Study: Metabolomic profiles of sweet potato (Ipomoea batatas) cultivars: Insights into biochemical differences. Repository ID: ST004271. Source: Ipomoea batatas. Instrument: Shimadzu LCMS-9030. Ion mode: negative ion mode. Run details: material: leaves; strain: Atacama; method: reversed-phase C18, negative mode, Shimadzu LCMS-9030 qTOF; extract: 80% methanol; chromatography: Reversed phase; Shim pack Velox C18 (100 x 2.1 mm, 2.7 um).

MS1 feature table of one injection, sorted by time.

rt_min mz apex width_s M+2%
4.45 523.276 1.6e3 5 -
4.46 639.234 2.1e3 5 -
4.46 749.343 1.1e3 5 -
4.46 571.181 1.1e3 5 -
4.46 677.283 1.1e3 8 -
4.47 319.122 2.3e3 6 -
4.47 931.270 1.0e3 6 -
4.47 476.222 1.8e3 5 -
4.47 583.217 1.6e3 7 -
4.48 423.531 1.6e3 1 -
4.48 423.470 1.3e3 1 -
4.48 497.252 1.2e3 8 -
4.48 625.252 1.0e3 10 -
4.48 541.192 1.0e3 5 -
4.48 707.269 1.1e3 6 -
4.48 225.150 1.1e3 5 -
4.48 644.280 1.0e3 6 -
4.48 553.229 2.1e3 11 -
4.49 493.301 2.1e3 5 -
4.49 465.189 1.1e3 7 -
4.49 645.259 1.0e3 13 -
4.49 367.180 2.9e3 5 -
4.49 643.279 2.0e3 6 -
4.49 357.062 1.4e3 5 -
4.49 561.276 1.3e3 6 -
4.49 391.154 1.1e3 8 -
4.49 423.442 1.4e3 1 -
4.49 581.228 1.0e3 6 -
4.50 396.022 1.7e3 3 -
4.50 423.187 1.5e3 4 -
4.50 675.269 1.0e3 5 -
4.50 506.270 2.4e3 5 -
4.50 575.255 1.1e3 2 -
4.51 419.229 1.1e3 5 -
4.51 875.414 9.9e2 5 -
4.51 839.058 3.3e3 5 -
4.52 593.225 2.7e3 7 -
4.52 713.361 2.5e3 5 -
4.52 638.296 1.1e3 6 -
4.52 506.159 9.9e2 4 -
4.52 509.240 9.7e2 7 -
4.52 343.018 1.8e3 1 -
4.52 312.991 1.4e3 2 -
4.52 449.276 3.5e3 5 -
4.52 491.287 3.1e3 5 -
4.52 437.215 1.1e3 4 -
4.52 673.258 1.0e3 2 -
4.53 435.215 2.3e3 6 -
4.53 909.158 1.4e3 6 -
4.53 535.276 1.9e3 5 -
4.53 517.212 1.8e3 7 -
4.53 363.195 1.7e3 7 -
4.53 313.072 2.0e3 8 -
4.53 425.191 1.1e3 4 -
4.53 809.049 1.0e3 5 -
4.54 485.240 3.0e3 8 -
4.54 227.129 2.0e3 5 -
4.54 482.998 1.6e3 10 -
4.54 415.011 2.3e3 7 -
4.54 453.226 1.9e3 6 -
4.55 461.017 3.4e3 7 -
4.55 403.198 1.3e3 1 -
4.56 396.027 2.0e3 6 -
4.56 537.200 1.0e3 12 -
4.56 395.206 2.3e3 7 -
4.57 193.087 3.5e3 5 -
4.57 599.283 1.9e3 6 -
4.57 385.155 1.6e3 6 -
4.58 598.281 3.6e3 5 -
4.58 623.329 1.8e3 11 -
4.58 521.209 1.4e3 6 -
4.58 600.285 1.0e3 5 -
4.58 649.282 1.5e3 6 -
4.58 587.308 2.5e3 6 -
4.58 813.324 1.5e3 10 -
4.58 437.219 1.4e3 6 -
4.58 727.323 1.3e3 7 -
4.58 251.093 1.2e3 5 -
4.58 881.371 1.2e3 4 -
4.59 620.265 1.0e3 6 -
4.59 659.276 1.3e3 5 -
4.59 577.271 1.2e3 2 -
4.59 657.257 1.2e3 10 -
4.59 615.298 1.1e3 11 -
4.60 481.203 2.6e3 7 -
4.60 661.253 1.3e3 6 -
4.60 666.287 9.8e2 6 -
4.61 603.282 2.7e3 15 -
4.61 543.319 1.4e3 4 -
4.61 480.207 1.6e3 4 -
4.62 463.197 1.0e3 10 -
4.62 482.206 1.0e3 4 -
4.62 396.014 1.1e3 3 -
4.63 613.301 1.8e3 11 -
4.63 621.292 1.1e3 5 -
4.63 604.286 1.1e3 9 -
4.63 539.283 1.7e3 5 -
4.63 538.106 1.5e3 36 -
4.63 509.259 1.4e3 5 -
4.63 567.258 1.4e3 5 -
4.63 714.366 1.1e3 4 -
4.63 480.213 2.1e3 4 -
4.63 547.313 1.9e3 5 -
4.63 577.286 1.7e3 3 -
4.64 677.247 2.2e3 6 -
4.64 214.153 1.4e3 5 -
4.64 659.234 1.2e3 6 -
4.64 636.239 4.1e3 5 -
4.64 537.284 3.6e3 5 -
4.64 348.043 9.7e2 7 -
4.64 338.015 1.2e3 6 -
4.65 358.072 2.4e3 5 -
4.65 395.031 1.2e3 3 -
4.65 354.085 1.1e3 4 -
4.66 509.254 1.5e3 4 -
4.66 397.237 1.2e3 1 -
4.66 577.284 1.1e3 3 -
4.67 713.361 2.8e3 5 -
4.68 875.415 1.4e3 7 -
4.68 753.356 4.3e3 9 -
4.68 741.312 1.6e3 6 -
4.68 743.325 2.7e3 10 -
4.68 707.350 1.8e3 9 -
4.68 919.441 1.0e3 6 -
4.69 645.257 1.6e3 8 -
4.69 605.318 1.0e3 5 -
4.69 751.341 3.5e3 9 -
4.69 745.326 1.2e3 6 -
4.70 705.336 1.0e3 8 -
4.70 549.235 4.0e3 6 -
4.70 322.141 1.1e3 5 -
4.71 607.244 1.3e3 9 -
4.71 329.233 3.4e3 8 -
4.73 519.226 3.1e3 7 -
4.73 564.218 2.2e3 6 -
4.73 705.254 1.9e3 5 -
4.73 685.281 1.1e3 5 -
4.74 749.245 1.8e3 4 -
4.74 442.191 1.3e3 6 -
4.76 684.277 3.2e3 4 -
4.76 520.228 1.2e3 5 -
4.76 741.356 1.2e3 6 -
4.76 719.259 1.0e3 5 -
4.76 731.328 1.5e3 7 -
4.77 223.110 1.9e3 7 -
4.77 641.263 2.6e3 6 -
4.77 770.260 1.3e3 4 -
4.77 610.260 1.3e3 6 -
4.78 488.981 1.9e3 7 -
4.78 208.142 1.5e3 6 -
4.78 720.265 2.0e3 5 -
4.78 575.213 1.2e3 8 -
4.79 710.237 1.1e3 5 -
4.79 678.235 1.1e3 10 -
4.80 571.401 1.7e3 5 -
4.80 819.367 1.0e3 9 -
4.80 477.215 2.0e3 6 -
4.80 629.227 1.4e3 5 -
4.81 565.270 2.5e3 5 -
4.81 567.259 2.4e3 6 40
4.81 417.182 1.0e3 6 -
4.81 522.248 2.0e3 6 -
4.81 539.214 1.4e3 5 -
4.81 871.421 1.0e3 5 -
4.81 577.288 2.4e3 6 -
4.81 599.285 1.2e3 6 -
4.82 598.281 3.2e3 5 -
4.84 285.207 2.5e3 5 -
4.84 561.272 1.9e3 21 -
4.85 583.272 2.9e3 11 -
4.85 545.298 2.2e3 10 -
4.85 551.214 9.6e2 5 -
4.86 287.223 4.1e3 5 -
4.86 582.274 2.8e3 11 -
4.86 592.306 2.2e3 11 -
4.87 546.300 9.7e2 10 -
4.87 239.129 1.6e3 5 -
4.88 236.105 2.2e3 5 -
4.88 479.204 1.6e3 9 -
4.88 221.154 1.1e3 5 -
4.88 329.153 1.1e3 6 -
4.88 507.220 1.1e3 7 -
4.89 294.179 3.7e3 6 -
4.89 361.164 2.8e3 5 -
4.89 590.291 2.2e3 6 -
4.91 309.171 1.0e3 9 -
4.94 639.273 9.8e2 7 -
4.96 341.234 3.5e3 11 -
4.97 194.082 1.8e3 5 -
4.97 993.470 1.1e3 4 -
4.97 605.197 9.9e2 6 -
4.97 521.217 1.0e3 6 -
4.98 609.257 3.3e3 7 -
4.98 543.199 1.4e3 5 -
4.98 418.196 1.9e3 6 -
4.99 621.215 2.1e3 6 -
4.99 567.223 2.0e3 5 -
4.99 477.226 1.9e3 8 -
4.99 971.488 1.6e3 4 -
4.99 441.251 1.3e3 4 -
4.99 739.262 2.4e3 13 -
4.99 554.231 1.4e3 5 -
5.00 509.237 1.7e3 6 -
5.00 309.207 2.2e3 6 -
5.03 740.266 1.1e3 24 -
5.03 571.313 2.4e3 9 -
5.04 561.209 1.9e3 9 -
5.05 437.214 1.3e3 5 -
5.05 435.216 2.9e3 7 -
5.07 307.192 2.7e3 5 -
5.07 572.317 1.2e3 6 -
5.08 289.181 1.2e3 6 -
5.08 573.329 2.4e3 6 -
5.10 298.807 1.1e3 16 -
5.13 577.230 2.0e3 19 -
5.13 579.249 1.2e3 2 -
5.14 647.272 4.2e3 6 -
5.14 603.282 2.1e3 6 -
5.15 728.336 1.4e3 6 -
5.16 558.121 1.5e3 6 -
5.16 738.365 3.1e3 12 -
5.16 691.356 2.8e3 11 -
5.16 419.220 1.8e3 3 -
5.16 559.271 1.3e3 12 -
5.16 805.349 1.0e3 6 -
5.16 581.249 9.8e2 1 -
5.17 727.333 3.7e3 11 -
5.17 253.103 2.7e3 6 -
5.17 729.331 1.6e3 4 -
5.17 591.250 1.3e3 9 -
5.17 579.256 1.2e3 5 -
5.17 739.368 1.1e3 7 -
5.17 859.420 1.1e3 6 -
5.18 595.269 1.0e3 10 -
5.20 697.367 2.1e3 6 -
5.21 561.292 1.1e3 2 -
5.22 593.131 2.5e3 6 -
5.22 553.303 2.5e3 5 -
5.22 403.177 9.6e2 6 -
5.22 611.308 9.6e2 5 -
5.23 479.242 1.2e3 8 -
5.24 285.120 1.5e3 5 -
5.25 591.279 1.2e3 7 -
5.26 477.227 1.2e3 2 -
5.27 305.176 4.3e3 5 -
5.28 563.264 1.8e3 5 -
5.29 562.283 1.0e3 1 -
5.29 549.105 2.4e3 6 -
5.29 527.288 1.3e3 5 -
5.29 477.225 1.1e3 6 -
5.30 653.443 3.4e3 5 -
5.30 447.135 1.9e3 7 -
5.31 561.277 2.2e3 4 -
5.31 655.442 1.5e3 5 -
5.32 611.283 1.1e3 3 -
5.33 561.270 1.3e3 2 -
5.33 501.271 1.0e3 5 -
5.34 561.288 1.8e3 5 -
5.34 551.264 1.1e3 9 -
5.36 286.239 2.5e3 5 -
5.36 427.274 1.2e3 5 -
5.37 463.201 2.4e3 7 -
5.40 529.303 3.6e3 11 -
5.41 577.315 1.3e3 13 -
5.41 257.176 1.2e3 5 -
5.41 377.195 1.1e3 5 -
5.42 573.286 2.6e3 13 -
5.42 879.612 1.2e3 5 51
5.42 307.192 2.2e3 6 -
5.43 471.261 1.0e3 5 -
5.43 375.182 1.1e3 6 -
5.44 543.270 1.1e3 5 -
5.45 479.266 3.8e3 6 -
5.46 470.225 1.3e3 4 -
5.46 537.217 1.1e3 4 -
5.47 469.222 3.0e3 6 -
5.47 451.235 2.6e3 9 -
5.48 311.222 1.2e3 3 -
5.49 533.289 9.7e2 16 -
5.50 471.238 1.9e3 6 -
5.50 578.311 1.2e3 8 -
5.50 561.293 1.0e3 6 -
5.52 541.258 1.3e3 7 -
5.52 451.261 1.2e3 6 -
5.53 537.308 3.1e3 6 -
5.53 543.267 1.2e3 1 -
5.54 506.285 2.4e3 7 -
5.55 507.296 3.1e3 6 -
5.55 462.235 1.1e3 11 -
5.55 575.282 1.2e3 2 -
5.56 269.131 1.5e3 8 -
5.57 461.232 4.1e3 11 -
5.57 543.272 1.6e3 3 -
5.58 508.300 1.0e3 6 -
5.59 567.291 1.2e3 2 -
5.62 353.179 9.8e2 13 -
5.66 233.155 2.2e3 6 -
5.67 629.227 2.3e3 5 -
5.68 567.297 1.1e3 1 -
5.69 311.223 1.9e3 5 -
5.69 449.233 1.2e3 5 -
5.70 360.276 9.6e2 5 -
5.70 549.238 1.2e3 11 -
5.71 567.316 1.4e3 4 -
5.74 693.335 2.3e3 6 -
5.75 271.192 1.1e3 5 -
5.75 283.192 1.2e3 5 -
5.75 277.145 1.7e3 7 -
5.77 453.227 1.2e3 6 -
5.77 463.270 3.6e3 5 -
5.82 447.246 1.0e3 6 -
5.82 567.318 1.5e3 3 -
5.84 112.985 2.0e3 71 -
5.86 174.956 1.0e3 8 -
5.87 463.248 3.5e3 9 -
5.90 221.947 9.9e2 3 -
5.90 708.354 1.4e3 5 -
5.91 315.254 1.1e3 6 -
5.92 477.251 1.1e3 5 -
5.94 695.351 1.8e3 6 -
5.96 355.195 1.3e3 10 -
5.99 418.077 1.2e3 4 -
5.99 515.263 1.1e3 10 -
6.00 438.135 1.6e3 6 -
6.00 741.148 1.5e3 5 -
6.00 521.253 1.2e3 6 -
6.01 361.200 3.0e3 5 -
6.01 428.106 1.1e3 6 -
6.01 329.189 1.0e3 6 -
6.01 429.187 1.4e3 5 -
6.01 393.138 1.2e3 4 -
6.01 497.252 2.5e3 5 -
6.02 531.281 3.4e3 5 -
6.02 376.135 1.1e3 6 -
6.04 709.324 1.7e3 7 -
6.04 465.253 1.1e3 3 -
6.04 643.242 1.1e3 10 -
6.04 497.240 3.9e3 1 -
6.04 707.351 3.8e3 6 -
6.04 295.219 1.7e3 6 -
6.04 697.322 1.4e3 5 -
6.04 291.197 1.2e3 6 -
6.04 499.230 1.0e3 2 -
6.04 579.259 1.0e3 8 -
6.04 589.280 1.0e3 6 -
6.05 565.255 1.2e3 5 -
6.05 591.259 2.7e3 7 -
6.05 501.227 1.3e3 7 -
6.05 559.233 9.7e2 6 -
6.05 577.257 1.7e3 9 -
6.06 551.254 2.0e3 10 -
6.06 567.259 1.4e3 5 -
6.06 479.265 1.2e3 4 -
6.06 695.351 2.0e3 6 -
6.07 575.308 1.3e3 5 -
6.08 497.233 3.6e3 4 -
6.08 625.268 1.2e3 6 -
6.09 720.354 2.1e3 7 -
6.09 499.245 2.7e3 7 -
6.09 250.145 3.3e3 6 -
6.10 501.236 1.5e3 3 -
6.11 720.225 1.4e3 6 -
6.11 498.237 1.0e3 4 -
6.12 285.207 1.8e3 6 -
6.12 333.136 1.0e3 6 -
6.12 315.254 1.2e3 6 -
6.13 465.269 2.5e3 8 -
6.13 266.151 1.9e3 7 -
6.13 719.222 2.5e3 8 -
6.13 564.258 1.5e3 10 -
6.14 576.257 3.4e3 11 -
6.16 311.201 1.1e3 7 -
6.16 883.419 1.0e3 5 -
6.17 535.269 1.8e3 2 -
6.18 545.297 2.9e3 3 -
6.18 816.503 1.1e3 21 -
6.18 711.520 1.1e3 1 -
6.18 713.470 1.3e3 1 -
6.18 733.239 1.0e3 4 -
6.19 582.671 1.6e3 20 -
6.19 453.227 1.1e3 6 -
6.19 769.296 1.1e3 2 -
6.19 770.287 1.0e3 4 -
6.19 857.342 4.4e3 8 -
6.19 825.331 2.2e3 8 -
6.19 713.860 1.0e3 2 -
6.19 847.313 1.6e3 8 -
6.19 943.522 1.3e3 5 -
6.19 723.764 1.1e3 2 -
6.20 841.325 3.9e3 8 -
6.20 774.279 3.8e3 9 -
6.20 723.325 2.7e3 1 -
6.20 716.120 1.7e3 1 -
6.20 712.039 1.5e3 3 -
6.20 721.071 1.3e3 5 -
6.20 921.359 1.1e3 8 -
6.20 713.431 1.0e3 1 -
6.20 776.288 1.6e3 9 -
6.20 677.153 1.3e3 3 -
6.20 717.363 1.2e3 2 -
